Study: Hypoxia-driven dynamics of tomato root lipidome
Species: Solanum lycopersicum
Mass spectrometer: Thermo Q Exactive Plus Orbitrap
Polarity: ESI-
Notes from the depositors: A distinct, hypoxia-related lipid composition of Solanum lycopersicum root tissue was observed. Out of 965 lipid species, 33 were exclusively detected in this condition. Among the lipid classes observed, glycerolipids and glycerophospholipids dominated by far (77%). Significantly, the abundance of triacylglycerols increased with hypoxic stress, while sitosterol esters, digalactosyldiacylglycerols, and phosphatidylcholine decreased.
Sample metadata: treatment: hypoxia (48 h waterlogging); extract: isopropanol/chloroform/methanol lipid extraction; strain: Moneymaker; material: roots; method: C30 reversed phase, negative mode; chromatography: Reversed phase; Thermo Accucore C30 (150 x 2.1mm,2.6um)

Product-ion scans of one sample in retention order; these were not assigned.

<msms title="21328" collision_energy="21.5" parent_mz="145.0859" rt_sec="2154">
<x>83.0487 99.0803 100.9321 101.0594 115.9193 116.9193 116.9273 145.0860</x>
<RelativeIntensity>44.1 26.1 45.7 45.4 100.0 7.7 5.5 41.4</RelativeIntensity>
</msms>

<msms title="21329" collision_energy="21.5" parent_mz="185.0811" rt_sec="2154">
<x>81.0400 97.0640 123.0803 125.0959 140.8987 141.0910 156.8938 185.0811</x>
<RelativeIntensity>3.6 3.5 9.4 20.9 78.2 59.5 100.0 50.0</RelativeIntensity>
</msms>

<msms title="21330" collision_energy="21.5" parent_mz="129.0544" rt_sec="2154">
<x>61.9865 62.9812 70.9505 71.9607 85.0280 101.0228 129.0544</x>
<RelativeIntensity>17.4 14.1 57.8 14.5 100.0 20.6 26.6</RelativeIntensity>
</msms>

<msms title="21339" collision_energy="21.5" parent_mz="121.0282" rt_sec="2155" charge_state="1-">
<x>52.1892 56.7100 61.9866 63.5202 70.6068 70.6110 82.8177 89.4799 94.0284 107.6165 121.0282</x>
<RelativeIntensity>1.8 1.8 2.1 1.8 4.1 9.6 2.0 2.4 6.7 2.0 100.0</RelativeIntensity>
</msms>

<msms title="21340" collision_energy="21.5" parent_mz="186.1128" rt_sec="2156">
<x>55.9247 68.8997 73.9169 84.9873 94.8645 97.0643 99.9242 112.9844 116.9949 125.0959 127.9314 142.0943 142.1222 142.8972 158.8919 169.0852 186.1128</x>
<RelativeIntensity>1.7 1.6 1.6 1.5 1.8 1.9 2.0 2.1 1.7 63.8 1.6 1.8 1.8 14.1 22.0 1.9 100.0</RelativeIntensity>
</msms>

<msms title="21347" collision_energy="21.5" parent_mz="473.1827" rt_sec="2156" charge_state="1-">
<x>68.9942 79.0860 79.9629 89.0309 112.9843 136.9168 273.1515 309.1189 381.0982 431.6512 433.2173</x>
<RelativeIntensity>10.1 3.1 3.1 3.3 100.0 4.0 3.8 3.6 3.2 3.3 3.6</RelativeIntensity>
</msms>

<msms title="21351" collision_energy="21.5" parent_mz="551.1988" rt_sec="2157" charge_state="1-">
<x>68.9942 112.9842</x>
<RelativeIntensity>11.1 100.0</RelativeIntensity>
</msms>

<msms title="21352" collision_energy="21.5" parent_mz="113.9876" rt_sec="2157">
<x>57.0331 59.0486 68.9943 69.9976 70.0282 113.9876</x>
<RelativeIntensity>3.5 5.0 100.0 85.2 2.5 15.1</RelativeIntensity>
</msms>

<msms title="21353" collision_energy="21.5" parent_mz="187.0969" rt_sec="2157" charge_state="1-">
<x>59.0122 81.9536 99.9243 115.9191 116.9273 125.0959 126.0992 142.8969 142.9433 143.0697 143.8978 158.8921 159.8928 169.0494 169.0864 187.0969</x>
<RelativeIntensity>1.7 1.0 4.2 2.3 2.1 48.2 2.9 10.6 1.3 2.0 13.4 15.8 21.4 1.3 1.5 100.0</RelativeIntensity>
</msms>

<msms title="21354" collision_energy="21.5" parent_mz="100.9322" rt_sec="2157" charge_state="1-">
<x>57.0330 100.9322</x>
<RelativeIntensity>4.0 100.0</RelativeIntensity>
</msms>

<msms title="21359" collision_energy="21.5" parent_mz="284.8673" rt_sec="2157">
<x>59.0123 112.9843 158.8896 165.0479 224.2465 242.0186 252.8769 252.9030</x>
<RelativeIntensity>2.6 13.4 9.0 2.9 2.9 2.6 100.0 5.4</RelativeIntensity>
</msms>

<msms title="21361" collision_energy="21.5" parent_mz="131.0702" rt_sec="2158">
<x>69.0329 78.9809 85.0643 87.0437 113.0231 113.9250 131.0686</x>
<RelativeIntensity>12.7 10.6 38.8 100.0 17.5 20.4 65.5</RelativeIntensity>
</msms>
